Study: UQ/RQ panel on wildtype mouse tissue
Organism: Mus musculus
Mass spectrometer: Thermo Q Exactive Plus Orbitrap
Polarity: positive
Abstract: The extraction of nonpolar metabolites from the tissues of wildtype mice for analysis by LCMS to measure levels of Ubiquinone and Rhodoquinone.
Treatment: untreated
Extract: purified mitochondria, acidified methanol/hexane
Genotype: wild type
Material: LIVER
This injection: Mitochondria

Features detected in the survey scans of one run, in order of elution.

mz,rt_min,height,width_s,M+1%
965.7,9.45,1.4e4,10,-
813.6,9.45,1.3e4,5,-
612.6,9.45,5.5e4,2,37
702.5,9.45,1.6e4,2,-
774.6,9.45,1.6e4,3,-
857.7,9.45,1.4e4,1,-
700.6,9.45,1.4e4,2,-
688.5,9.45,2.7e4,2,-
610.2,9.45,1.4e4,2,-
640.6,9.45,2.2e4,2,-
766.6,9.46,2.4e4,1,-
638.6,9.46,2.3e4,2,-
702.5,9.46,1.7e4,1,-
857.6,9.46,1.3e4,1,-
668.6,9.47,4.2e4,1,-
612.6,9.47,4.0e4,1,62
659.5,9.47,1.6e4,18,-
641.4,9.47,4.7e4,6,-
604.5,9.47,3.8e4,1,-
697.7,9.47,1.6e4,2,-
644.5,9.47,3.4e4,1,-
717.6,9.47,1.3e4,6,40
640.6,9.48,2.3e4,5,-
672.5,9.48,3.0e4,4,-
601.5,9.48,1.7e4,6,47
702.4,9.48,1.4e4,2,-
857.6,9.48,1.3e4,1,-
766.6,9.48,2.4e4,1,-
616.6,9.49,4.5e4,8,-
638.6,9.49,2.6e4,2,-
668.6,9.49,4.1e4,2,-
629.5,9.49,1.5e4,4,-
610.6,9.50,3.8e4,3,-
702.5,9.50,1.9e4,3,59
697.6,9.50,1.4e4,1,38
612.6,9.51,4.6e4,4,-
628.5,9.51,3.8e4,3,-
644.5,9.51,3.3e4,2,-
700.5,9.51,1.3e4,1,-
688.5,9.51,2.9e4,2,-
611.6,9.51,1.9e4,4,-
696.7,9.52,3.2e4,5,-
610.2,9.52,1.5e4,3,-
603.5,9.52,9.8e4,2,26
604.5,9.52,3.5e4,3,-
656.5,9.52,1.3e4,2,-
668.6,9.52,4.1e4,2,52
843.7,9.53,1.3e4,5,-
744.6,9.53,1.4e4,3,-
610.6,9.54,4.0e4,2,-
616.6,9.54,3.7e4,1,-
702.5,9.54,1.6e4,2,-
672.5,9.54,3.1e4,2,-
697.7,9.55,1.5e4,2,-
611.7,9.55,1.4e4,1,-
603.5,9.55,9.4e4,2,-
668.6,9.55,4.2e4,2,-
638.6,9.55,2.2e4,1,-
616.6,9.55,3.7e4,1,-
776.6,9.55,1.5e4,12,-
610.6,9.55,4.3e4,1,-
638.6,9.55,2.1e4,3,-
774.6,9.55,1.4e4,5,-
615.6,9.56,8.9e4,4,-
601.5,9.56,1.7e4,2,-
716.6,9.56,2.0e4,2,-
744.6,9.56,1.6e4,1,-
766.6,9.56,2.5e4,1,-
634.5,9.57,5.9e4,5,-
604.5,9.57,4.1e4,3,-
688.5,9.57,2.6e4,1,-
702.5,9.57,1.7e4,2,61
643.5,9.57,1.5e4,8,-
640.6,9.57,2.1e4,2,55
629.5,9.57,1.5e4,4,-
697.6,9.57,1.4e4,1,42
690.5,9.57,1.6e4,23,-
613.6,9.57,2.7e4,1,-
744.6,9.57,1.4e4,2,-
857.6,9.57,1.4e4,2,-
697.6,9.58,1.7e4,1,34
877.7,9.58,1.3e4,4,-
787.6,9.58,1.2e4,7,-
603.5,9.58,1.0e5,1,-
641.4,9.58,5.1e4,1,-
702.4,9.58,1.6e4,4,-
628.5,9.59,3.7e4,3,-
641.4,9.59,3.3e4,1,-
702.5,9.59,1.7e4,2,-
843.7,9.59,1.4e4,5,-
603.5,9.59,1.0e5,1,-
610.6,9.59,3.7e4,1,-
716.6,9.59,2.6e4,1,-
613.6,9.59,2.2e4,2,-
686.4,9.60,3.3e4,7,-
640.6,9.60,2.2e4,3,-
644.5,9.60,4.0e4,3,-
696.7,9.60,3.5e4,6,-
688.5,9.60,3.1e4,3,-
628.6,9.60,2.9e4,1,-
665.5,9.60,5.2e4,10,-
604.5,9.60,4.4e4,2,-
672.5,9.60,3.1e4,5,-
943.7,9.60,2.1e4,3,-
775.6,9.60,1.5e4,14,-
667.6,9.60,1.4e4,8,-
612.6,9.60,6.0e4,6,-
641.4,9.60,5.2e4,2,-
669.6,9.60,2.0e4,6,35
611.7,9.60,2.0e4,1,-
697.7,9.61,1.5e4,2,-
673.5,9.61,1.4e4,7,-
610.2,9.61,1.4e4,4,-
610.6,9.61,4.0e4,2,-
600.5,9.61,3.3e4,10,-
660.5,9.61,2.3e4,10,-
717.6,9.61,1.7e4,7,-
639.6,9.61,1.4e4,4,-
656.5,9.61,1.3e4,3,-
628.5,9.62,3.4e4,2,45
613.6,9.62,2.6e4,1,-
644.5,9.62,3.5e4,1,-
628.5,9.62,3.3e4,1,46
702.5,9.63,1.6e4,1,-
658.5,9.63,2.3e4,8,-
601.5,9.63,1.7e4,5,-
744.6,9.63,1.3e4,2,-
620.4,9.63,6.4e4,1,-
613.6,9.63,2.0e4,1,-
659.5,9.64,1.4e4,4,-
629.5,9.64,1.3e4,1,-
634.5,9.64,5.9e4,3,-
641.4,9.64,4.6e4,1,50
610.6,9.64,3.8e4,2,-
700.6,9.64,1.3e4,1,-
668.6,9.64,4.4e4,3,44
628.5,9.64,3.3e4,1,-
613.6,9.65,1.9e4,2,-
688.5,9.65,2.7e4,1,-
644.5,9.65,3.7e4,3,-
620.4,9.65,6.3e4,2,-
716.6,9.65,2.1e4,1,-
640.6,9.65,2.1e4,1,48
603.5,9.66,9.6e4,1,-
638.6,9.66,2.7e4,3,-
642.5,9.66,2.3e4,3,-
702.5,9.66,1.5e4,1,-
628.5,9.66,3.7e4,1,37
766.6,9.66,2.6e4,1,-
668.6,9.67,4.4e4,1,-
744.6,9.67,1.4e4,1,-
604.5,9.67,4.4e4,2,-
702.5,9.67,1.7e4,1,-
947.7,9.67,1.4e4,6,-
628.5,9.67,3.5e4,3,-
620.4,9.68,6.3e4,3,-
612.6,9.68,6.2e4,2,42
686.4,9.68,3.4e4,3,-
908.7,9.68,2.9e4,9,-
943.7,9.68,2.9e4,5,-
605.5,9.68,2.2e4,7,31
647.5,9.68,1.3e4,2,-
614.6,9.68,4.1e4,4,-
899.7,9.68,1.9e4,10,-
874.8,9.68,1.3e4,4,-
644.5,9.68,3.3e4,1,-
629.5,9.68,1.3e4,2,-
668.6,9.68,4.5e4,2,40
610.6,9.68,4.4e4,3,-
638.6,9.68,2.2e4,2,-
696.7,9.69,3.1e4,2,-
688.5,9.69,2.6e4,2,-
613.6,9.69,2.4e4,1,-
819.6,9.69,1.5e4,3,-
892.7,9.69,3.4e4,12,-
686.5,9.69,3.2e4,3,-
631.6,9.69,3.1e4,4,-
915.7,9.69,3.1e4,6,-
640.6,9.69,2.5e4,2,49
879.8,9.69,1.5e4,2,-
702.5,9.69,1.7e4,3,-
634.5,9.70,5.1e4,1,-
612.6,9.70,4.9e4,1,39
644.5,9.70,3.7e4,1,-
642.5,9.70,2.2e4,2,-
660.5,9.70,2.1e4,1,-
690.5,9.70,1.3e4,1,-
608.4,9.70,3.3e4,1,36
834.6,9.70,1.7e4,1,-
696.4,9.70,1.7e4,1,-
657.4,9.70,1.4e4,2,-
714.5,9.70,4.6e4,1,-
928.8,9.70,4.2e4,1,54
652.4,9.70,2.6e4,1,34
643.4,9.70,2.2e4,1,-
688.5,9.70,2.2e4,2,-
613.4,9.70,2.0e4,2,-
786.5,9.70,1.9e4,2,-
832.6,9.70,1.5e4,1,-
687.4,9.70,1.5e4,1,-
745.6,9.70,1.3e4,3,-
610.6,9.71,2.2e4,1,-
760.5,9.71,2.1e4,5,-
854.6,9.71,2.1e4,3,-
900.6,9.71,2.1e4,3,-
796.6,9.71,1.5e4,1,-
665.9,9.71,1.3e4,1,65
789.5,9.71,3.2e4,2,-
614.6,9.71,3.0e4,1,-
867.7,9.71,2.9e4,1,-
898.8,9.71,2.9e4,2,-
621.4,9.71,2.4e4,1,-
652.5,9.71,2.0e4,2,43
913.7,9.71,1.8e4,1,-
783.6,9.71,1.7e4,3,-
650.4,9.71,1.7e4,1,-
638.6,9.71,1.6e4,2,-
672.6,9.71,1.5e4,2,-
603.5,9.71,7.0e4,1,49
893.7,9.71,5.6e4,1,-
641.4,9.71,4.8e4,4,-
921.7,9.71,4.2e4,1,-
954.8,9.71,4.1e4,1,-
760.6,9.71,3.2e4,1,67
613.7,9.71,2.4e4,1,24
926.7,9.71,2.0e4,1,-
761.5,9.71,1.8e4,2,-
623.5,9.71,1.8e4,2,-
631.7,9.71,1.7e4,1,-
601.5,9.71,1.7e4,1,35
815.6,9.71,1.6e4,2,-
606.7,9.71,1.6e4,1,-
833.4,9.71,1.6e4,2,-
627.8,9.71,1.6e4,3,-
903.7,9.71,1.5e4,4,-
816.6,9.71,1.4e4,3,-
888.7,9.71,1.4e4,2,-
651.4,9.71,1.3e4,1,-
669.5,9.71,1.3e4,3,-
872.7,9.71,4.6e4,2,-
786.6,9.71,4.3e4,2,61
795.4,9.71,3.7e4,3,66
834.6,9.71,3.3e4,1,-
758.6,9.71,2.5e4,1,62
861.6,9.71,2.4e4,3,-
902.7,9.71,2.4e4,1,63
660.7,9.71,1.8e4,1,-
827.6,9.71,1.7e4,3,-
831.4,9.71,1.7e4,2,-
653.7,9.71,1.5e4,1,-
928.8,9.72,7.2e4,1,-
603.6,9.72,5.2e4,1,-
678.7,9.72,2.7e4,1,-
606.8,9.72,2.3e4,1,-
697.7,9.72,2.2e4,2,-
677.7,9.72,2.2e4,1,-
809.6,9.72,1.9e4,3,-
608.8,9.72,1.6e4,1,-
838.6,9.72,1.6e4,8,-
692.9,9.72,1.5e4,2,-
651.7,9.72,1.5e4,2,-
794.4,9.72,1.5e4,4,-
817.6,9.72,1.4e4,3,-
612.7,9.72,3.7e4,2,-
611.7,9.72,3.3e4,2,-
613.7,9.72,3.3e4,1,17
676.7,9.72,3.2e4,2,69
647.7,9.72,3.1e4,2,-
680.7,9.72,2.6e4,1,40
657.7,9.72,2.4e4,2,32
819.6,9.72,2.0e4,2,-
692.7,9.72,1.9e4,3,-
813.6,9.72,1.8e4,3,74
869.7,9.72,1.8e4,1,70
605.8,9.72,1.8e4,1,-
725.7,9.72,1.5e4,2,-
628.7,9.72,1.5e4,2,-
603.8,9.72,1.4e4,2,-
718.7,9.72,1.4e4,2,-
616.8,9.72,1.3e4,2,-
621.7,9.72,5.2e4,2,-
954.8,9.72,4.8e4,2,61
631.8,9.72,4.4e4,2,-
679.7,9.72,3.7e4,2,-
658.7,9.72,3.2e4,2,67
649.7,9.72,2.9e4,2,63
689.7,9.72,2.9e4,2,-
625.7,9.72,2.5e4,2,-
902.8,9.72,2.5e4,1,61
666.7,9.72,2.3e4,2,56
800.6,9.72,2.2e4,2,78
820.6,9.72,1.9e4,3,74
610.7,9.72,1.9e4,2,-
794.6,9.72,1.9e4,3,-
799.6,9.72,1.9e4,2,-
675.7,9.72,1.8e4,1,-
926.7,9.72,1.8e4,1,-
717.7,9.72,1.7e4,3,-
637.8,9.72,1.6e4,2,-
709.7,9.72,1.6e4,2,-
756.7,9.72,1.6e4,2,-
683.7,9.72,1.5e4,2,-
646.7,9.72,1.5e4,2,-
849.6,9.72,1.5e4,3,-
654.7,9.72,1.4e4,3,-
669.7,9.72,1.4e4,1,-
825.6,9.72,1.4e4,2,-
853.6,9.72,1.4e4,2,-
694.7,9.72,1.3e4,2,-
747.7,9.72,1.3e4,2,-
616.7,9.72,1.3e4,2,-
632.8,9.72,5.7e4,2,61
648.7,9.72,4.1e4,2,-
690.7,9.72,3.1e4,2,33
691.7,9.72,2.6e4,2,-
664.6,9.72,2.5e4,1,-
700.8,9.72,2.2e4,1,57
762.6,9.72,2.1e4,2,73
830.6,9.72,2.1e4,2,69
879.6,9.72,1.8e4,2,-
695.7,9.72,1.8e4,2,-
660.7,9.72,1.8e4,2,-
862.6,9.72,1.5e4,2,-
711.7,9.72,1.5e4,3,-
719.7,9.72,1.5e4,2,-
805.6,9.72,1.4e4,3,-
743.6,9.72,1.4e4,2,-
730.7,9.72,1.3e4,1,-
877.6,9.72,1.3e4,2,-
652.7,9.72,1.3e4,2,-
629.7,9.72,1.3e4,3,-
602.8,9.72,1.3e4,1,-
622.7,9.73,4.9e4,2,-
678.7,9.73,3.3e4,2,-
812.6,9.73,2.7e4,4,-
606.8,9.73,2.6e4,3,62
658.0,9.73,2.3e4,2,33
636.8,9.73,2.2e4,2,-
833.6,9.73,1.9e4,3,-
896.7,9.73,1.9e4,2,82
771.6,9.73,1.9e4,2,-
832.6,9.73,1.8e4,3,-
686.6,9.73,1.8e4,1,67
707.7,9.73,1.7e4,3,-
748.7,9.73,1.6e4,2,-
708.7,9.73,1.6e4,3,-
724.7,9.73,1.6e4,2,-
765.6,9.73,1.5e4,2,-
797.6,9.73,1.5e4,2,-
698.7,9.73,1.5e4,2,62
687.6,9.73,1.4e4,2,-
645.7,9.73,1.4e4,1,-
619.7,9.73,1.4e4,2,-
798.6,9.73,1.3e4,3,-
674.7,9.73,1.3e4,2,-
681.7,9.73,3.1e4,2,53
614.7,9.73,2.8e4,2,-
788.6,9.73,2.6e4,7,76
716.7,9.73,2.2e4,2,-
829.6,9.73,2.2e4,2,-
615.7,9.73,2.0e4,2,-
699.8,9.73,2.0e4,1,-
705.7,9.73,1.9e4,2,-
764.6,9.73,1.9e4,2,-
828.6,9.73,1.9e4,3,-
630.8,9.73,1.8e4,2,-
662.7,9.73,1.8e4,2,-
772.6,9.73,1.8e4,2,63
886.7,9.73,1.7e4,2,-
619.8,9.73,1.7e4,2,-
706.7,9.73,1.7e4,2,-
839.6,9.73,1.6e4,2,74
914.6,9.73,1.6e4,3,-
713.7,9.73,1.6e4,2,-
740.7,9.73,1.6e4,3,64
806.6,9.73,1.4e4,2,77
770.6,9.73,1.4e4,2,-
816.6,9.73,1.4e4,3,-
780.6,9.73,1.4e4,5,-
804.6,9.73,1.4e4,3,-
723.7,9.73,1.3e4,2,-
704.7,9.73,1.2e4,3,-
612.7,9.73,2.9e4,1,-
835.6,9.73,2.5e4,3,-
626.7,9.73,2.5e4,2,-
688.7,9.73,2.3e4,3,-
661.7,9.73,2.0e4,1,-
635.8,9.73,1.8e4,2,-
796.6,9.73,1.6e4,2,-
906.6,9.73,1.5e4,1,-
602.8,9.73,1.5e4,1,-
795.6,9.73,1.5e4,3,-
608.8,9.73,1.4e4,2,-
766.7,9.73,1.4e4,2,-
712.7,9.73,1.4e4,3,-
864.6,9.73,1.4e4,4,-
949.6,9.73,1.4e4,1,-
663.7,9.73,1.4e4,1,-
953.6,9.73,1.4e4,1,-
851.6,9.73,1.4e4,2,-
